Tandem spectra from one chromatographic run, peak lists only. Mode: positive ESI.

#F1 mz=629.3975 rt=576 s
{"peaks": [[629.3943,999],[627.8810,70],[313.1825,49],[391.2157,47],[409.2572,42],[447.2759,42],[186.1197,41],[389.2344,41],[118.0916,40],[375.2220,40],[99.0774,39],[352.1966,39],[359.7201,38],[371.2300,37],[439.2751,35],[380.2322,35],[117.0853,35],[133.0822,33]]}

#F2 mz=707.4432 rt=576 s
{"peaks": [[707.4435,999],[704.7734,46],[151.0818,38],[417.2543,37],[469.2786,37],[463.2716,36],[367.2034,33],[548.8236,33],[177.1097,32],[319.1592,32],[345.2007,31],[675.3981,30],[233.1644,29],[406.2387,29],[446.7769,28],[133.0819,27],[333.1735,27],[375.2111,27]]}

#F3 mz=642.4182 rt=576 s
{"peaks": [[432.2533,999],[490.2961,953],[461.2727,801],[319.1638,723],[563.3584,718],[639.7309,709],[639.1245,667],[639.3942,654],[447.2747,644],[345.1902,603],[389.2431,594],[640.3913,571],[639.0648,557],[290.1176,539],[554.8477,520],[352.2029,516],[374.7171,506],[505.3211,502]]}

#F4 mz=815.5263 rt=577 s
{"peaks": [[815.5305,999],[175.1307,44],[679.4382,35],[117.0865,31],[795.5245,30],[621.4000,29],[707.4467,27],[534.3148,25],[813.7864,23],[563.3599,22],[101.0915,21],[707.7667,21],[493.2455,20],[506.3093,20],[329.1779,20],[753.4876,20],[770.8273,19],[513.2929,19]]}

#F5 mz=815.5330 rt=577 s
{"peaks": [[815.5339,999],[389.2414,51],[505.3171,37],[117.0874,30],[737.4774,30],[99.0912,28],[166.0839,28],[563.3542,25],[679.4396,25],[795.5116,23],[115.0715,22],[244.1577,21],[188.0938,21],[770.8010,20],[738.4794,20],[761.8010,20],[808.5740,19],[447.2825,18]]}

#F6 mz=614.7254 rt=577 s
{"peaks": [[614.7238,999],[389.2385,86],[313.1825,82],[391.2177,70],[351.2166,68],[87.0435,68],[333.1794,68],[447.2759,64],[464.2817,58],[491.3049,58],[610.0706,53],[402.7421,50],[176.1306,50],[514.6202,43],[97.0693,43],[536.3146,42],[607.3443,41],[611.3184,41]]}

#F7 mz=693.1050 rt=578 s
{"peaks": [[693.1034,999],[175.1283,39],[177.1080,35],[623.3678,34],[359.2066,34],[551.3266,33],[133.0821,32],[487.3083,32],[419.2506,31],[598.3481,30],[453.2678,30],[690.4386,28],[533.2988,28],[381.7290,27],[157.1186,27],[676.1814,27],[689.1255,27],[691.0883,26]]}

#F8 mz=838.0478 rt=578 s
{"peaks": [[838.0478,999],[785.8278,89],[117.0878,59],[157.0986,53],[785.4905,52],[554.3596,43],[786.5085,37],[447.2821,36],[467.2892,35],[641.4114,34],[389.2437,34],[836.5345,33],[786.1888,32],[758.5095,28],[491.3067,28],[563.3607,28],[197.1101,27],[679.4742,27]]}

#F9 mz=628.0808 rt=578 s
{"peaks": [[505.3173,999],[331.1986,786],[117.0872,741],[563.3616,674],[565.3331,642],[624.7407,619],[255.1481,556],[389.2342,547],[625.0668,542],[564.3663,529],[507.2987,502],[175.1263,497],[438.2830,497],[380.2364,493],[197.1092,466],[410.2452,466],[381.2347,461],[133.0829,457]]}

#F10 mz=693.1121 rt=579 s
{"peaks": [[693.1119,999],[117.0901,42],[446.2728,32],[333.1839,32],[419.2647,32],[177.1130,31],[593.3651,27],[690.0804,27],[190.8967,26],[454.2767,26],[675.4279,25],[621.3994,25],[184.8842,24],[151.0801,24],[359.2071,24],[402.2357,23],[644.4063,23],[388.2331,23]]}

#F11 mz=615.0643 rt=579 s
{"peaks": [[615.0638,999],[491.3043,53],[417.2538,48],[447.2842,48],[157.1190,47],[117.0892,42],[518.3159,40],[433.2712,39],[463.2843,37],[333.1822,36],[562.3499,36],[387.2213,35],[601.3527,33],[504.8228,31],[389.2410,31],[322.1927,30],[343.2180,30],[409.2467,30]]}

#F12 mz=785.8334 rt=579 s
{"peaks": [[785.8322,999],[731.4583,80],[727.1473,58],[783.4692,57],[577.3494,56],[177.1057,54],[438.2284,53],[333.1822,50],[612.3959,47],[651.4052,45],[255.0538,44],[449.2655,44],[133.0841,44],[581.3391,43],[739.1141,43],[495.2654,42],[593.3682,42],[765.4636,42]]}

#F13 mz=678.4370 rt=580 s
{"peaks": [[678.4355,999],[676.4170,47],[373.2220,44],[381.2236,44],[447.2965,38],[177.1124,37],[338.1963,37],[359.2182,36],[419.2479,36],[133.0852,35],[563.3664,35],[526.3455,34],[117.0883,34],[175.1255,34],[519.3256,33],[675.9226,32],[497.8055,31],[388.2374,31]]}

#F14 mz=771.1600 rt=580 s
{"peaks": [[771.1590,999],[177.1133,83],[722.4523,61],[117.0884,57],[753.4675,54],[188.1037,52],[717.1227,48],[520.3239,48],[490.3065,46],[541.3498,44],[534.3209,44],[722.7894,42],[133.0852,41],[396.2350,41],[461.7882,41],[711.4340,41],[446.2792,40],[651.4195,38]]}

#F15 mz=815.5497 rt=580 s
{"peaks": [[815.5491,999],[447.2892,27],[505.3281,22],[621.4086,20],[186.1192,19],[117.0919,18],[771.8317,17],[679.4465,16],[757.4989,14],[756.4812,13],[389.2491,13],[215.1436,13],[371.2326,12],[796.5350,12],[563.3702,12],[99.0826,11],[771.1663,11],[771.4919,11]]}

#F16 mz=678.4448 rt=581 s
{"peaks": [[678.4434,999],[117.0916,36],[676.4210,34],[447.2859,33],[675.6693,33],[375.2355,32],[108.0825,31],[504.3258,29],[642.6530,29],[338.1995,28],[478.3115,27],[526.3388,26],[364.7414,24],[205.1418,24],[477.3033,23],[637.4013,23],[366.2237,22],[313.1986,21]]}

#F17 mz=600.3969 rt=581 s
{"peaks": [[600.3926,999],[447.2846,114],[563.3675,105],[389.2491,68],[117.0908,64],[424.2760,63],[419.2519,61],[564.3769,50],[337.7029,49],[331.2041,47],[361.2117,46],[284.8140,45],[448.2831,45],[560.8705,42],[521.3199,42],[157.1216,40],[373.2291,37],[594.5577,37]]}

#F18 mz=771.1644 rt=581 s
{"peaks": [[771.1650,999],[366.7115,43],[768.4799,42],[722.1276,41],[353.1940,41],[99.0822,40],[309.1828,40],[623.3995,40],[512.8193,38],[461.2679,38],[653.4186,38],[717.4518,37],[89.0580,37],[226.9473,37],[554.8417,36],[551.3446,36],[694.4361,36],[727.8107,35]]}

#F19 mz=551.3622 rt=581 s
{"peaks": [[551.3625,999],[505.3285,118],[371.2320,116],[101.0558,102],[331.2076,102],[549.3368,99],[448.2902,98],[175.1353,94],[202.9495,91],[109.1017,90],[184.8860,90],[389.2466,89],[304.9712,85],[447.2940,85],[492.5221,85],[183.9382,83],[193.1170,82],[409.2386,82]]}

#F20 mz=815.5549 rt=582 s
{"peaks": [[815.5535,999],[757.1641,31],[771.1710,31],[117.0911,28],[389.2504,28],[447.2878,26],[756.8248,25],[756.4922,25],[564.3739,23],[505.3355,22],[621.4128,20],[679.4531,20],[737.5002,20],[175.1333,17],[757.4911,17],[756.1544,16],[177.1204,16],[770.8233,15]]}

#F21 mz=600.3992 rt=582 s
{"peaks": [[600.3979,999],[117.0891,56],[447.2910,55],[315.1838,38],[419.2582,37],[395.2448,36],[563.3777,35],[166.1366,31],[389.2537,30],[489.8154,30],[215.1317,28],[477.3009,28],[314.2034,27],[597.3911,27],[233.1730,26],[452.2844,26],[595.4243,25],[598.4897,24]]}

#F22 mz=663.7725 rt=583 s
{"peaks": [[663.7717,999],[475.2947,53],[447.2933,44],[117.0901,39],[313.1961,33],[637.4003,30],[505.3304,28],[491.3083,27],[660.9471,25],[660.7535,25],[157.1234,24],[233.1750,24],[661.0661,24],[389.2538,23],[445.2794,23],[431.2930,23],[439.2763,23],[359.2232,22]]}

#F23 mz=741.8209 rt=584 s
{"peaks": [[741.8198,999],[99.0808,46],[468.2993,41],[701.4395,39],[133.0860,37],[461.2952,31],[533.8452,30],[693.4616,28],[466.2987,28],[144.0765,28],[417.2610,28],[563.2687,27],[534.3278,27],[579.3605,26],[403.2408,26],[483.2948,26],[737.5021,26],[305.1539,26]]}

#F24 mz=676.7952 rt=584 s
{"peaks": [[505.3296,999],[673.7715,845],[483.3008,671],[621.4178,571],[673.9387,491],[563.3718,480],[117.0914,442],[454.2794,435],[537.3206,424],[447.2896,417],[389.2483,408],[461.2834,403],[313.1947,389],[305.1535,377],[599.8622,354],[363.1970,347],[631.4073,345],[175.1327,333]]}

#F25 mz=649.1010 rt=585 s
{"peaks": [[649.0953,999],[175.1322,59],[117.0921,55],[313.1990,45],[391.2304,45],[468.8047,44],[621.4158,38],[647.4556,37],[505.3310,36],[252.8752,34],[491.3164,34],[431.2693,32],[620.2186,32],[255.1530,32],[463.2873,32],[446.7820,31],[541.3491,31],[449.2718,30]]}

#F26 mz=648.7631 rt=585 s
{"peaks": [[648.7614,999],[175.1316,62],[117.0903,44],[108.0881,39],[526.3368,31],[563.3730,29],[445.2700,29],[447.2900,29],[389.2503,27],[497.8169,27],[623.4141,27],[391.2264,25],[375.2339,25],[475.3048,25],[405.2430,25],[468.2966,24],[474.7845,24],[632.4216,23]]}

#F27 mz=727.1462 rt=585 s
{"peaks": [[727.1436,999],[419.2638,40],[391.2294,36],[363.2013,33],[117.0912,31],[454.2747,31],[115.0759,28],[99.0786,28],[347.2052,27],[461.2755,27],[680.4202,26],[685.4233,26],[108.0852,26],[623.3970,26],[439.2721,25],[678.7729,24],[359.7192,23],[366.2344,23]]}

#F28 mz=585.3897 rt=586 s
{"peaks": [[585.3860,999],[447.2965,132],[373.2358,93],[505.3256,93],[389.2431,66],[564.3679,53],[419.2730,52],[573.7336,46],[322.7032,43],[575.1773,43],[339.1893,41],[467.3031,41],[487.4030,41],[454.3007,40],[563.3876,40],[516.3660,40],[82.9484,39],[249.1113,39]]}

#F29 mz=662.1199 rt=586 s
{"peaks": [[447.2899,999],[389.2467,953],[519.3286,911],[380.2408,774],[660.4090,771],[461.2875,754],[563.3702,712],[403.7485,611],[186.1183,600],[658.7678,591],[409.2637,588],[658.4147,568],[117.0916,522],[333.1840,506],[609.3731,493],[505.3311,490],[377.2136,467],[433.2798,454]]}

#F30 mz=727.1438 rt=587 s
{"peaks": [[727.1444,999],[424.2672,42],[375.2325,31],[117.0917,28],[388.2321,26],[133.0861,25],[405.2436,25],[475.2965,24],[460.7877,22],[431.2806,22],[391.2280,21],[99.0808,21],[482.3136,21],[551.3433,21],[396.2494,20],[490.8080,20],[395.2421,19],[410.7591,19]]}

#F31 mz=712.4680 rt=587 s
{"peaks": [[712.4674,999],[446.2773,61],[115.0752,59],[664.1025,48],[482.3115,48],[536.3453,46],[330.1986,42],[374.2298,42],[117.0902,41],[595.3569,39],[667.4163,39],[361.2170,38],[358.2120,38],[381.2346,38],[315.1833,36],[518.3300,36],[567.3376,36],[393.2373,36]]}

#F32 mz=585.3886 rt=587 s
{"peaks": [[585.3869,999],[447.2878,76],[563.3520,63],[371.2376,51],[184.8964,48],[581.4534,43],[549.3559,41],[431.2757,41],[539.4666,41],[389.2468,38],[346.1882,38],[506.3271,38],[518.3773,38],[409.2532,37],[263.0078,36],[339.6869,36],[409.2845,36],[443.1534,36]]}

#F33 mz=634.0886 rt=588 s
{"peaks": [[634.0847,999],[631.4001,84],[631.6486,69],[117.0926,62],[631.9004,59],[175.1299,41],[505.3338,41],[621.4166,38],[306.1888,37],[632.1580,35],[409.7655,33],[632.0500,32],[504.8133,31],[583.8998,31],[371.2364,31],[343.2060,28],[632.4199,28],[389.2466,27]]}

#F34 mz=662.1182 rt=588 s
{"peaks": [[658.7558,999],[659.0852,622],[659.4313,448],[389.2478,359],[374.7284,341],[461.2919,328],[432.2701,322],[658.4244,320],[447.2843,316],[117.1031,290],[377.2068,277],[563.3747,269],[505.3272,267],[490.3067,249],[115.0726,235],[117.0894,222],[610.3890,214],[391.2254,212]]}

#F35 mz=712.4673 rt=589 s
{"peaks": [[712.4675,999],[439.2719,48],[710.4678,38],[117.0892,35],[360.2083,30],[447.2892,29],[419.2512,28],[664.1080,25],[468.2935,25],[449.2647,24],[584.3723,24],[177.1078,23],[667.9346,22],[166.0874,21],[637.4118,20],[506.2995,20],[438.2748,20],[374.7291,20]]}

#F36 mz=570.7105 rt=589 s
{"peaks": [[570.7101,999],[448.2970,97],[505.3294,77],[487.3258,71],[564.3683,67],[351.2202,63],[373.2159,61],[467.3043,58],[433.2693,56],[389.2513,55],[506.3397,55],[563.3795,51],[438.3281,46],[108.0890,45],[117.0945,44],[380.2189,44],[497.3086,43],[495.2979,42]]}

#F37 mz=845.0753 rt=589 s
{"peaks": [[845.0744,999],[790.8408,56],[389.2464,55],[841.9117,51],[790.1750,51],[843.5647,43],[447.2824,40],[842.2514,38],[790.5114,37],[563.3673,35],[737.4876,31],[819.8657,31],[313.1979,29],[448.2881,28],[186.1227,28],[215.1443,28],[621.4178,26],[117.0897,25]]}

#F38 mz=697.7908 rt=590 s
{"peaks": [[697.7904,999],[117.0905,48],[649.4229,43],[347.1946,38],[695.0959,35],[133.0844,33],[491.3133,30],[87.0445,29],[435.2503,28],[233.1730,28],[563.3636,28],[405.2332,27],[366.2226,26],[419.2631,25],[417.2623,25],[540.3317,25],[99.0792,25],[482.3184,23]]}

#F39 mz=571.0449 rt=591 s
{"peaks": [[571.0432,999],[447.2848,61],[563.3667,51],[467.2977,50],[175.1290,45],[390.2492,42],[409.2605,42],[284.8121,38],[530.5444,37],[564.3845,35],[184.8967,34],[448.3046,33],[565.4091,33],[160.1110,31],[343.3779,31],[525.3438,29],[528.5133,29],[569.3036,29]]}

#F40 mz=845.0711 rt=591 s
{"peaks": [[845.0736,999],[843.5543,55],[790.5140,54],[790.8420,41],[621.4204,35],[331.2077,32],[505.3285,31],[791.1747,31],[790.1753,29],[448.2897,26],[117.0910,24],[233.1727,23],[841.8956,22],[842.2310,22],[679.4396,21],[447.2844,21],[737.4924,19],[796.5342,18]]}

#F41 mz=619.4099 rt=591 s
{"peaks": [[619.4070,999],[540.0004,504],[558.0091,252],[477.9840,233],[475.9907,134],[413.9734,125],[331.9528,108],[541.0020,94],[393.9677,93],[457.9749,93],[455.9814,91],[447.2868,79],[415.9707,75],[535.3357,71],[333.9490,56],[505.3303,54],[373.9627,52],[353.9503,50]]}

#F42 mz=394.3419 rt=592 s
{"peaks": [[394.3420,999],[134.0956,194],[323.2565,34],[322.2506,24],[135.0996,20],[324.2598,15],[355.2458,15],[251.1609,12],[356.2482,11],[210.1278,10],[283.2261,10],[206.1175,9],[337.2695,8],[224.7454,8],[120.0291,7],[372.8231,7],[90.9753,7],[90.9956,7]]}

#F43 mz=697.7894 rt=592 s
{"peaks": [[697.7891,999],[117.0911,28],[447.2784,24],[157.1219,22],[695.4656,22],[424.2686,21],[637.4039,21],[483.7982,20],[108.0842,20],[483.2981,20],[419.2576,19],[519.3423,19],[389.2426,18],[479.2727,18],[361.2145,17],[497.3114,17],[621.4084,16],[177.1123,16]]}

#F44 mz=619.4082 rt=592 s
{"peaks": [[619.4062,999],[539.9990,437],[558.0101,147],[477.9848,123],[393.9644,86],[413.9714,85],[475.9879,84],[415.9680,76],[351.9556,75],[331.9483,57],[455.9789,57],[343.2093,41],[353.9551,38],[505.3286,37],[447.2896,36],[424.2750,34],[247.9289,34],[329.9524,32]]}

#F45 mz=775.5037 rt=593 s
{"peaks": [[775.5010,999],[727.8104,74],[382.2228,55],[773.4901,50],[753.5018,46],[432.2630,44],[722.1223,44],[177.1140,43],[118.0942,41],[721.4612,41],[549.8250,40],[739.4635,40],[548.8591,39],[440.2517,38],[726.7925,37],[117.0884,37],[359.2215,36],[705.0614,36]]}

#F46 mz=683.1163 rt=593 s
{"peaks": [[683.1163,999],[133.0873,33],[447.2838,30],[108.0837,29],[679.4554,26],[665.4351,25],[681.4456,25],[535.3237,24],[366.7236,24],[432.2644,23],[461.2757,23],[117.0912,23],[668.1788,22],[563.3695,21],[175.1313,21],[635.0861,20],[389.2459,20],[395.2419,19]]}

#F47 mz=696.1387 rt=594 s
{"peaks": [[505.3281,999],[447.2899,798],[483.2928,747],[117.0908,712],[175.1315,703],[454.2775,697],[233.1737,662],[133.0891,630],[396.2393,593],[692.4484,555],[380.2425,542],[512.3250,539],[679.4496,539],[173.0949,533],[438.2824,533],[405.2450,514],[425.2592,485],[692.7760,485]]}

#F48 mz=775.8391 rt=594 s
{"peaks": [[775.8411,999],[133.0862,60],[721.4574,44],[425.2595,38],[417.2495,37],[491.3124,36],[403.2478,35],[364.7194,35],[391.2322,35],[512.3189,33],[554.3417,33],[599.3665,32],[683.1165,32],[349.1808,31],[389.2355,31],[731.4793,30],[732.1469,29],[576.3700,29]]}

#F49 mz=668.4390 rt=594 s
{"peaks": [[668.4396,999],[447.2863,55],[395.7435,51],[511.3116,39],[424.2657,35],[665.4259,34],[108.0837,34],[233.1693,34],[333.1816,32],[438.2885,32],[521.3169,31],[453.7820,30],[467.2985,30],[373.2264,30],[540.3557,30],[87.0459,29],[284.8089,29],[608.3989,29]]}

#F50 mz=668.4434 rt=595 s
{"peaks": [[668.4443,999],[505.3331,32],[389.2486,29],[477.2994,27],[491.3196,25],[621.4100,23],[361.2229,23],[233.1734,22],[446.7816,21],[410.2655,21],[391.2300,21],[453.2961,20],[665.7615,20],[373.2301,20],[375.2358,20],[157.1207,20],[467.3177,19],[175.1310,19]]}

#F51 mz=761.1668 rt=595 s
{"peaks": [[761.1668,999],[144.0766,51],[667.4125,30],[425.2547,28],[739.4772,27],[375.2274,26],[651.4279,26],[187.1128,26],[449.2597,26],[757.5126,26],[533.3489,25],[755.4669,24],[490.8170,23],[512.3275,23],[461.2850,23],[157.1205,22],[697.4485,22],[712.4619,22]]}

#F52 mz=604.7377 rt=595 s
{"peaks": [[604.7350,999],[563.3771,57],[496.3211,46],[431.7839,45],[447.2959,43],[117.0919,42],[506.3349,42],[175.1331,41],[549.3492,40],[233.1691,39],[331.2026,38],[402.2522,37],[329.2006,37],[389.2478,36],[542.5797,35],[291.2141,35],[433.2800,35],[376.2356,34]]}

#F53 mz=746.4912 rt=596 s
{"peaks": [[746.4915,999],[697.7933,55],[117.0891,54],[697.4567,49],[347.2023,40],[377.2135,38],[698.1395,35],[461.2919,33],[477.3012,33],[359.2208,31],[740.4872,31],[463.2868,30],[89.0598,30],[389.2494,29],[403.2442,29],[692.4715,28],[740.9476,28],[482.3081,27]]}

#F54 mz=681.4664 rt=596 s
{"peaks": [[679.4516,999],[505.3307,955],[375.2373,746],[447.2920,708],[133.0835,705],[377.2142,689],[678.1138,689],[461.7873,651],[563.3716,651],[403.2430,632],[186.1214,607],[117.0919,598],[389.2446,598],[313.1939,582],[435.2550,572],[621.4162,566],[438.2702,547],[402.2537,525]]}

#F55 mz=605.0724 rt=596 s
{"peaks": [[605.0703,999],[447.2905,45],[331.2079,33],[429.2725,31],[505.3312,30],[547.3521,28],[115.0747,25],[491.3108,23],[549.3596,22],[563.3700,22],[117.0887,21],[389.2495,21],[583.3844,20],[380.2676,19],[460.3034,19],[433.2761,19],[344.2234,18],[603.4058,18]]}

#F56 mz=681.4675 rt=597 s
{"peaks": [[678.4525,999],[678.1028,953],[447.2927,900],[351.2191,654],[389.2500,644],[331.2085,598],[461.2861,579],[678.7833,539],[117.0886,524],[490.8137,521],[621.4223,521],[175.1310,515],[519.8259,515],[432.2690,512],[563.3726,506],[177.1156,496],[505.3297,496],[151.0860,487]]}

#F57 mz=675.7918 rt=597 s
{"peaks": [[461.2903,999],[548.3543,695],[403.2436,642],[432.7666,625],[653.4357,589],[432.2654,584],[490.8141,564],[606.4049,564],[653.7686,548],[117.0894,515],[519.3267,512],[333.1833,504],[654.1033,493],[377.2134,459],[447.2969,454],[490.3094,454],[319.1711,443],[487.3196,440]]}

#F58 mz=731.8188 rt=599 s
{"peaks": [[731.8181,999],[505.3269,26],[683.4655,26],[519.8315,25],[723.4903,22],[87.0453,21],[219.1412,21],[693.6859,21],[319.1721,21],[337.7096,19],[507.3094,19],[677.4230,18],[117.0913,18],[535.3320,18],[373.7405,17],[395.2427,17],[347.1987,17],[289.1600,17]]}

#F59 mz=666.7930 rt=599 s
{"peaks": [[391.2294,999],[563.3752,753],[447.2874,724],[352.2188,688],[389.2484,688],[380.2397,634],[623.3917,628],[117.0900,617],[505.3329,592],[381.2288,586],[439.2818,532],[565.3525,523],[663.7687,504],[410.2521,484],[554.3553,478],[177.1096,453],[621.4203,447],[449.2598,439]]}

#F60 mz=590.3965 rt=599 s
{"peaks": [[590.3958,999],[389.2475,65],[447.2876,53],[505.3304,41],[117.0939,36],[506.3317,36],[175.1305,35],[255.1695,35],[380.2475,35],[448.2951,35],[371.2406,34],[437.2867,34],[496.3325,32],[438.3099,29],[390.2563,29],[487.3165,27],[379.2255,26],[586.1829,26]]}

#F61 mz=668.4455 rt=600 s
{"peaks": [[668.4456,999],[447.2891,42],[410.2580,36],[449.2732,27],[563.3692,24],[375.2302,24],[391.2242,23],[438.2840,22],[505.3295,22],[389.2495,21],[409.2633,21],[497.3257,20],[467.3026,20],[117.0919,19],[429.2807,19],[333.1865,18],[381.2260,18],[313.1932,17]]}

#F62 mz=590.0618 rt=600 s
{"peaks": [[590.0609,999],[447.2929,79],[389.2489,62],[563.3703,56],[467.3043,46],[587.4117,46],[380.2523,43],[409.2643,39],[438.2914,38],[117.0903,37],[564.3859,35],[505.3369,34],[313.2014,34],[588.4107,34],[447.3418,33],[155.0615,32],[162.9979,32],[214.1147,28]]}

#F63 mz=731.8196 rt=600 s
{"peaks": [[731.8187,999],[115.0767,25],[505.3262,23],[725.4941,21],[409.2637,20],[454.2834,20],[569.8582,20],[336.2111,20],[489.3194,19],[331.2061,18],[367.7122,18],[505.8208,18],[563.3709,17],[506.3351,17],[677.7834,17],[693.4393,17],[665.4285,17],[166.0878,17]]}

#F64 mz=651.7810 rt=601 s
{"peaks": [[505.3328,999],[389.2496,898],[447.2898,661],[463.2871,485],[648.4258,428],[563.3786,426],[255.1506,417],[504.3252,410],[388.2402,406],[117.0945,397],[637.4138,395],[446.2845,371],[525.3481,360],[621.4108,358],[405.2456,349],[533.3508,320],[554.3753,320],[491.3137,314]]}

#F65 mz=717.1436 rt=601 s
{"peaks": [[717.1437,999],[668.7654,21],[389.2463,20],[233.1727,19],[668.1055,18],[525.3325,17],[663.0946,16],[453.8004,16],[263.1832,16],[377.2140,15],[173.0970,15],[108.0897,14],[175.1322,14],[99.0798,14],[467.3027,14],[563.3729,13],[446.2840,13],[460.2983,13]]}

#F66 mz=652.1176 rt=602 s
{"peaks": [[388.2427,999],[446.2881,916],[313.1983,890],[503.3157,850],[117.0919,843],[637.4130,814],[389.2441,807],[255.1595,797],[447.2902,758],[417.2627,675],[505.3315,639],[409.2605,622],[233.1742,592],[649.4397,569],[475.3048,553],[463.2854,536],[329.1932,509],[331.2073,503]]}

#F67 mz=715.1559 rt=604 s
{"peaks": [[712.1329,999],[117.0908,586],[711.8045,570],[467.3110,516],[133.0877,510],[712.4561,498],[512.3233,490],[711.4537,463],[438.2818,457],[363.1952,455],[672.1747,439],[563.3762,423],[671.9319,412],[679.4548,412],[425.2617,407],[409.2622,400],[483.8078,390],[421.2375,372]]}

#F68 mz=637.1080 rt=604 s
{"peaks": [[447.2869,999],[117.0915,993],[482.3076,709],[496.3260,680],[635.4073,665],[505.3348,646],[535.3416,634],[401.2600,481],[467.3105,471],[634.9077,468],[453.2906,456],[622.4144,450],[108.0876,437],[380.2421,425],[419.2630,425],[389.2477,421],[322.2118,418],[477.3036,412]]}

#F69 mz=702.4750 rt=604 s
{"peaks": [[702.4747,999],[117.0908,26],[432.2715,23],[699.4650,22],[447.2963,20],[433.2793,19],[505.3365,18],[186.1255,18],[578.3746,17],[391.2307,17],[175.1339,16],[377.2095,16],[478.3099,16],[389.2512,15],[609.3980,15],[410.2577,15],[432.7716,15],[115.0780,15]]}

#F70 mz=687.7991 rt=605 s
{"peaks": [[687.7986,999],[639.0961,40],[666.4506,32],[117.0903,32],[389.2546,32],[419.2664,32],[651.4334,29],[563.3807,29],[511.3396,29],[489.3244,27],[482.3123,27],[639.4453,25],[175.1355,23],[536.3430,22],[668.4413,22],[371.2416,21],[505.3315,21],[337.2141,21]]}

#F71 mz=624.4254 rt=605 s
{"peaks": [[622.0334,999],[624.4261,248],[540.0073,156],[477.9911,72],[475.9971,47],[455.9919,46],[393.9727,41],[415.9755,40],[558.0168,35],[413.9772,35],[331.9548,33],[269.9397,26],[541.0056,25],[289.9472,25],[351.9562,25],[353.9598,20]]}

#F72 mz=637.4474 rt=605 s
{"peaks": [[424.2754,999],[419.2596,919],[563.3816,677],[205.1432,660],[467.2976,656],[389.2498,635],[313.1992,615],[380.2487,556],[314.1929,519],[496.3275,493],[438.2854,472],[622.4211,468],[331.2100,460],[569.3725,443],[284.8180,418],[447.2975,418],[561.3709,401],[607.4011,385]]}

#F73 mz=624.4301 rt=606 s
{"peaks": [[622.0387,999],[624.4301,442],[540.0136,165],[393.9756,80],[477.9973,54],[476.0000,46],[558.0237,39],[415.9833,39],[331.9608,30],[413.9837,29],[269.9406,29],[351.9644,27],[455.9957,27],[433.2823,24],[602.0324,24],[541.0129,22],[505.3407,20]]}

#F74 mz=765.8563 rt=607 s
{"peaks": [[765.8537,999],[717.4949,89],[475.3176,43],[468.3074,41],[410.2672,37],[763.1835,34],[717.1533,32],[481.3099,31],[718.1676,31],[607.4055,31],[405.2561,30],[391.2381,30],[725.4691,30],[746.5005,29],[133.0911,28],[177.1156,28],[157.1271,28],[396.7507,27]]}

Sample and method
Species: Mus musculus
Instrument: maXis
Treatment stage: Treatment
Time: day of treatment: d3
Treatment: HMO in drinking water
Method: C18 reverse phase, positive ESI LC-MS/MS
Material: feces
